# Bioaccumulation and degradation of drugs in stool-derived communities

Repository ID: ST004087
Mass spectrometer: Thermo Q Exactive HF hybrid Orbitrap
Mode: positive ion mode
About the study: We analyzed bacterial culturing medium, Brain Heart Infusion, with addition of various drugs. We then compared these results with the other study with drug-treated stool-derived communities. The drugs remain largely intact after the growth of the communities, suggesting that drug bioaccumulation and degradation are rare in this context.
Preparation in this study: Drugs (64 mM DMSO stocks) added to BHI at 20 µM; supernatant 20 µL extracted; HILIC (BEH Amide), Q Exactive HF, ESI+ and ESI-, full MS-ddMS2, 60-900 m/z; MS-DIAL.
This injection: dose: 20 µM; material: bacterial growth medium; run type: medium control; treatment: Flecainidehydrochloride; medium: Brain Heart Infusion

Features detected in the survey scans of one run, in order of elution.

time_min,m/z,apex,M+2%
0.99,401.2760,3.5e5,-
0.99,213.9798,3.8e6,-
0.99,287.2079,1.7e6,-
0.99,300.1920,1.4e6,-
0.99,85.0401,1.3e6,-
0.99,249.1236,9.5e5,-
0.99,371.0538,6.9e5,-
0.99,228.1236,6.7e5,-
0.99,165.1024,6.3e5,-
0.99,233.0591,5.9e5,-
0.99,107.0607,5.7e5,-
0.99,87.1002,4.8e5,-
0.99,250.9673,4.2e5,-
0.99,457.3216,3.4e5,-
1.00,197.1286,2.8e6,-
1.00,257.1497,2.2e6,-
1.00,357.0382,1.8e6,-
1.00,398.0647,1.5e6,13
1.00,269.1498,8.6e5,-
1.00,144.1020,8.6e5,-
1.00,100.0397,5.5e5,-
1.00,164.0741,4.8e5,-
1.00,273.0170,3.9e5,-
1.00,539.2593,3.5e5,-
1.00,121.0763,3.3e5,-
1.01,356.2182,4.0e6,-
1.01,169.0795,2.3e6,-
1.01,129.1024,2.3e6,-
1.01,224.1183,9.4e5,-
1.01,163.0867,7.4e5,-
1.01,413.1123,6.0e5,-
1.01,345.0383,6.0e5,-
1.01,373.2448,5.7e5,-
1.01,173.0922,5.1e5,-
1.01,470.1703,4.3e5,-
1.01,433.2424,3.0e6,-
1.01,331.2062,1.8e6,-
1.01,231.1340,1.7e6,-
1.01,133.1054,1.6e6,-
1.01,265.1912,1.2e6,-
1.01,456.3184,1.1e6,-
1.01,386.0648,8.4e5,-
1.01,257.0066,6.8e5,-
1.01,268.1180,6.7e5,-
1.01,274.1762,6.2e5,-
1.01,449.2164,6.0e5,-
1.01,378.2012,4.9e5,-
1.01,161.0922,3.5e5,-
1.02,144.0656,6.5e5,-
1.02,79.0352,3.8e5,-
1.03,277.1185,1.5e6,-
1.03,298.1163,1.4e6,-
1.03,127.0868,3.5e5,-
1.03,258.1532,3.2e5,-
1.03,429.2610,3.2e5,-
1.03,352.1846,1.8e6,-
1.03,259.1077,1.3e6,-
1.03,184.0971,1.2e6,-
1.03,450.2408,4.6e5,-
1.04,146.1176,2.3e6,7
1.05,345.1659,9.0e5,-
1.05,465.1069,5.5e5,-
1.05,205.0973,4.9e5,-
1.05,299.1603,4.6e5,-
1.05,375.2606,4.5e5,-
1.05,277.0855,3.7e5,-
1.05,140.0707,2.6e6,-
1.05,245.1497,2.3e6,-
1.05,449.2373,1.9e6,-
1.05,139.0503,1.2e6,-
1.05,236.1006,1.1e6,-
1.05,128.1072,1.1e6,-
1.05,289.1759,8.2e5,-
1.05,217.1184,7.7e5,-
1.05,188.0918,7.2e5,-
1.05,228.0868,6.7e5,-
1.05,223.1078,4.7e5,-
1.05,243.1130,4.5e5,-
1.05,368.1586,4.5e5,-
1.05,197.0380,4.4e5,-
1.05,142.0864,4.3e5,-
1.05,522.1652,4.3e5,-
1.05,472.3134,4.1e5,-
1.05,333.2022,3.9e5,-
1.05,465.2117,3.8e5,-
1.05,183.0765,3.6e5,-
1.05,390.2027,3.5e5,-
1.05,239.1010,3.4e5,-
1.05,362.1925,3.3e5,-
1.05,281.1082,3.3e5,-
1.05,296.1596,3.3e5,-
1.06,197.0924,2.8e6,-
1.06,441.2711,1.0e6,-
1.06,212.1282,8.1e5,-
1.06,283.1292,6.1e5,-
1.06,164.1265,3.4e5,-
1.07,440.2145,1.3e6,-
1.07,154.0500,5.3e5,-
1.07,268.0728,4.7e5,-
1.07,453.1983,3.0e6,-
1.07,249.0847,1.3e6,-
1.07,185.0711,3.8e5,-
1.08,246.0909,4.6e6,-
1.08,322.0487,3.6e6,-
1.08,507.1178,1.4e6,-
1.08,229.0643,8.5e5,-
1.08,541.1055,8.2e5,-
1.08,364.1849,6.9e5,-
1.08,222.0796,5.3e5,-
1.08,312.1919,4.3e5,-
1.08,473.2608,4.1e5,-
1.08,281.0222,3.4e5,-
1.08,648.3277,3.3e5,-
1.09,163.1231,3.4e6,-
1.09,261.0905,2.8e6,-
1.09,186.1238,2.0e6,-
1.09,363.0751,8.7e5,-
1.09,196.0970,3.6e5,-
1.09,472.1865,3.3e5,-
1.10,229.1333,3.2e6,-
1.10,438.1986,2.0e6,-
1.10,138.0915,7.9e5,-
1.10,460.1807,7.1e5,-
1.10,240.1345,5.5e5,-
1.11,198.1238,3.5e6,-
1.11,526.1059,6.8e5,-
1.11,356.0365,6.4e5,-
1.11,158.1289,6.2e5,-
1.11,509.1341,5.1e5,-
1.11,250.0589,4.0e5,-
1.11,289.1548,3.3e5,-
1.11,214.1073,5.6e5,-
1.11,279.0834,3.7e5,-
1.12,247.1112,3.0e6,-
1.12,152.0707,1.4e6,-
1.12,209.1285,3.7e5,-
1.13,234.0850,3.4e6,-
1.13,166.0976,3.0e6,-
1.13,324.0642,1.2e6,-
1.13,253.1181,8.8e5,-
1.13,105.0662,7.8e5,-
1.13,181.0795,7.7e5,-
1.13,492.1182,7.2e5,-
1.13,196.1529,6.7e5,-
1.13,243.1486,6.1e5,-
1.13,258.1337,6.0e5,-
1.13,173.1075,3.3e5,-
1.13,153.0659,2.3e6,-
1.13,176.0918,1.2e6,-
1.13,193.0584,1.1e6,-
1.13,129.0660,1.0e6,-
1.13,232.0830,6.2e5,-
1.13,198.0875,5.9e5,-
1.13,136.0428,5.8e5,-
1.13,72.0449,4.4e5,-
1.15,100.0396,1.5e6,-
1.15,80.0250,1.2e6,-
1.15,116.1072,8.5e5,-
1.15,271.1765,7.9e5,-
1.15,213.1003,7.7e5,-
1.15,84.0448,7.7e5,-
1.15,404.1540,4.7e5,-
1.15,269.0931,3.2e5,-
1.15,248.1008,2.1e6,-
1.15,248.1133,6.4e5,-
1.15,494.1341,5.5e5,-
1.15,445.1809,4.3e5,-
1.15,264.0746,3.9e5,-
1.16,423.1988,7.7e5,-
1.16,251.1756,7.1e5,-
1.16,487.2306,4.8e5,-
1.16,371.2291,3.9e5,-
1.16,117.0661,3.8e5,-
1.17,283.0514,1.0e6,-
1.17,233.1132,1.0e6,-
1.17,312.0278,1.0e6,-
1.17,213.0871,7.2e5,-
1.17,227.0851,3.9e5,-
1.17,190.0975,3.7e5,-
1.17,553.2979,3.3e5,-
1.18,267.0775,3.3e6,6
1.18,215.1179,1.9e6,-
1.18,303.1485,4.1e5,-
1.18,250.1163,1.0e6,-
1.18,307.0489,9.9e5,-
1.18,477.1182,8.3e5,-
1.18,182.1005,7.7e5,-
1.19,298.1164,4.2e6,-
1.19,260.1058,1.4e6,16
1.19,509.2121,4.3e5,-
1.20,282.1198,4.5e6,-
1.20,293.1133,2.5e6,-
1.20,247.0914,2.3e6,-
1.20,61.2732,6.3e5,-
1.20,247.1002,4.3e5,-
1.20,61.2742,4.2e5,-
1.20,216.1215,3.8e5,-
1.20,541.1490,3.4e5,-
1.21,328.9156,3.8e5,-
1.22,156.1133,1.0e6,-
1.22,214.1338,8.8e5,-
1.22,150.0584,6.4e5,-
1.22,206.0562,6.4e5,-
1.22,295.1112,6.4e5,-
1.22,211.1078,1.8e6,-
1.22,263.1239,1.5e6,-
1.22,139.1230,1.4e6,-
1.22,314.0903,1.0e6,-
1.22,302.1333,7.1e5,-
1.22,278.1864,5.4e5,-
1.22,273.1922,3.7e5,-
1.23,259.1079,4.8e6,-
1.23,111.0920,4.2e6,-
1.23,321.1923,1.4e6,-
1.23,177.1388,6.8e5,-
1.23,376.0593,5.4e5,-
1.23,281.1860,4.6e5,-
1.23,284.1031,3.7e5,-
1.23,210.1238,3.2e5,-
1.24,222.0874,7.4e5,-
1.24,182.0925,4.0e5,-
1.24,301.1297,4.1e6,-
1.24,573.2436,4.8e5,-
1.24,537.5356,3.8e5,-
1.24,235.1079,3.7e5,-
1.24,447.1991,3.5e5,-
1.25,231.1340,1.5e6,-
1.25,127.0392,1.4e6,-
1.25,69.0328,4.5e5,-
1.26,120.0810,2.4e6,-
1.26,231.0800,5.3e5,-
1.26,69.0340,3.6e5,-
1.26,311.0738,7.8e5,-
1.26,229.1382,6.4e5,-
1.26,260.1125,5.1e5,-
1.26,242.0223,5.0e5,-
1.26,323.1118,3.9e5,-
1.27,169.0584,2.0e6,-
1.27,239.1392,8.4e5,-
1.27,160.0970,4.0e5,-
1.28,166.0864,3.9e6,-
1.28,259.1290,6.5e5,-
1.29,446.1959,1.1e6,-
1.29,181.1336,1.8e6,-
1.29,230.1024,1.8e6,-
1.29,223.1442,1.5e6,-
1.29,195.1129,1.3e6,-
1.29,140.0529,4.7e5,-
1.29,148.0798,4.6e5,-
1.29,167.0638,3.8e5,-
1.30,342.2026,4.1e6,-
1.30,241.1548,2.1e6,-
1.30,144.0656,5.7e5,-
1.30,227.0114,4.9e5,-
1.30,167.0896,4.6e5,-
1.30,159.0765,3.6e5,-
1.31,132.0657,1.1e6,-
1.31,224.0919,6.5e5,-
1.31,156.0656,3.5e5,-
1.31,344.0542,3.8e5,-
1.32,343.2063,8.3e5,-
1.33,316.1868,1.4e6,-
1.33,159.0917,5.5e5,-
1.33,168.0479,4.9e5,-
1.33,338.1690,4.6e5,-
1.33,123.0952,4.5e5,-
1.33,263.1063,4.0e5,-
1.33,124.0952,2.1e6,-
1.35,207.1242,7.1e5,-
1.36,201.1235,1.7e6,-
1.36,125.1075,9.0e5,-
1.36,184.0969,6.8e5,-
1.36,253.1911,4.1e5,-
1.36,565.5668,3.5e5,-
1.36,292.1181,3.5e5,-
1.36,72.0813,2.1e6,-
1.36,115.0869,7.4e5,-
1.36,180.0881,5.9e5,-
1.36,102.0553,4.3e5,-
1.36,223.1078,4.1e5,-
1.37,169.1336,8.0e5,-
1.38,322.0487,1.4e6,-
1.38,249.0846,7.1e5,-
1.38,286.1762,4.6e5,-
1.38,252.1093,4.4e6,3
1.38,161.0922,2.9e6,-
1.38,201.1024,1.8e6,-
1.38,190.1075,1.8e6,-
1.38,136.0619,9.8e5,-
1.38,251.1028,8.4e5,-
1.38,143.0816,4.0e5,-
1.38,363.0753,3.7e5,-
1.38,263.1028,3.2e5,-
1.39,125.0711,4.1e6,-
1.39,197.0922,1.2e6,-
1.39,397.2448,9.1e5,-
1.39,507.1178,7.4e5,-
1.39,257.1134,6.1e5,-
1.39,384.3474,6.0e5,-
1.39,390.2024,5.1e5,-
1.39,338.3418,4.1e5,-
1.39,232.1190,4.1e5,-
1.39,453.2710,3.5e5,-
1.39,268.1451,3.5e5,-
1.39,203.1027,3.4e5,-
1.40,273.1598,4.7e5,-
1.40,60.0450,2.9e6,-
1.40,316.1294,1.6e6,-
1.40,449.2373,9.8e5,-
1.40,172.0969,6.5e5,-
1.40,127.0615,5.6e5,-
1.40,212.0935,5.4e5,-
1.40,196.0799,4.8e5,-
1.41,413.2397,1.9e6,-
1.41,435.2217,1.5e6,-
1.41,492.1181,8.9e5,-
1.41,250.0589,6.8e5,-
1.41,254.1024,4.5e5,-
1.42,246.1126,1.2e6,-
1.42,218.1540,3.7e5,-
1.42,430.2668,5.9e5,-
1.42,263.1504,5.6e5,-
1.43,193.1337,1.0e6,-
1.43,142.0976,8.4e5,-
1.43,127.0615,8.3e5,-
1.43,150.0914,6.9e5,-
1.44,128.0820,2.8e6,-
1.44,414.2433,4.2e5,-
1.44,299.0327,4.1e5,-
1.44,445.1808,3.8e5,-
1.45,84.0812,1.5e6,-
1.45,222.0874,5.1e5,-
1.45,128.0455,3.9e5,-
1.46,125.0711,4.6e6,-
1.46,200.0918,1.3e6,-
1.46,127.0616,8.4e5,-
1.46,213.1003,7.4e5,-
1.46,417.1412,3.9e5,-
1.46,112.0760,3.2e5,-
1.46,451.1958,3.2e5,-
1.46,257.1610,3.2e5,-
1.47,218.1024,4.3e6,-
1.47,215.1025,1.6e6,-
1.47,248.1026,1.1e6,-
1.47,312.0278,1.1e6,-
1.47,267.0775,1.1e6,-
1.47,110.0352,9.3e5,-
1.47,240.0842,7.2e5,-
1.47,395.1597,6.2e5,-
1.47,206.0458,1.8e6,-
1.47,158.1540,5.6e5,-
1.48,222.0198,8.7e5,-
1.48,186.0761,6.4e5,-
1.49,107.0706,8.1e5,-
1.49,225.1598,1.1e6,-
1.49,218.0847,7.8e5,-
1.49,239.1755,6.3e5,-
1.49,307.1501,5.7e5,-
1.49,202.1802,3.9e5,-
1.49,287.1752,3.7e5,-
1.50,312.1343,1.9e6,-
1.50,178.0976,1.4e6,-
1.50,572.3082,8.0e5,-
1.50,97.0400,3.6e5,-
1.50,454.2297,3.5e5,-
1.51,74.0969,4.0e6,-
1.51,181.0608,1.1e6,-
1.52,118.1228,1.6e6,-
1.52,142.1227,1.1e6,-
1.52,127.0391,1.0e6,-
1.53,74.0969,4.3e6,-
1.53,105.0701,3.4e6,-
1.53,287.1635,6.1e5,-
1.53,104.1073,4.0e6,-
1.53,154.0863,3.1e6,-
1.53,290.1534,1.8e6,-
1.53,181.0972,1.3e6,-
1.53,229.1221,9.7e5,-
1.53,426.1905,9.1e5,-
1.53,154.0499,4.0e5,-
1.53,428.1521,3.5e5,-
1.55,130.0864,3.4e6,-
1.55,94.0655,2.6e6,-
1.55,332.2002,8.7e5,-
1.55,558.2925,4.5e5,-
1.55,61.2732,3.5e5,-
1.56,191.0485,3.0e6,-
1.56,267.1453,2.6e6,-
1.56,154.0975,1.7e6,-
1.56,230.0482,1.3e6,-
1.56,366.1848,8.0e5,-
1.56,71.0860,4.9e5,-
1.56,305.1529,4.6e5,-
1.56,134.0965,4.6e5,-
1.56,151.1231,3.5e5,-
1.57,145.0761,1.4e6,-
1.57,199.1886,1.1e6,-
1.57,174.0762,3.6e5,-
1.57,323.1240,3.4e5,-
1.57,201.9911,3.3e5,-
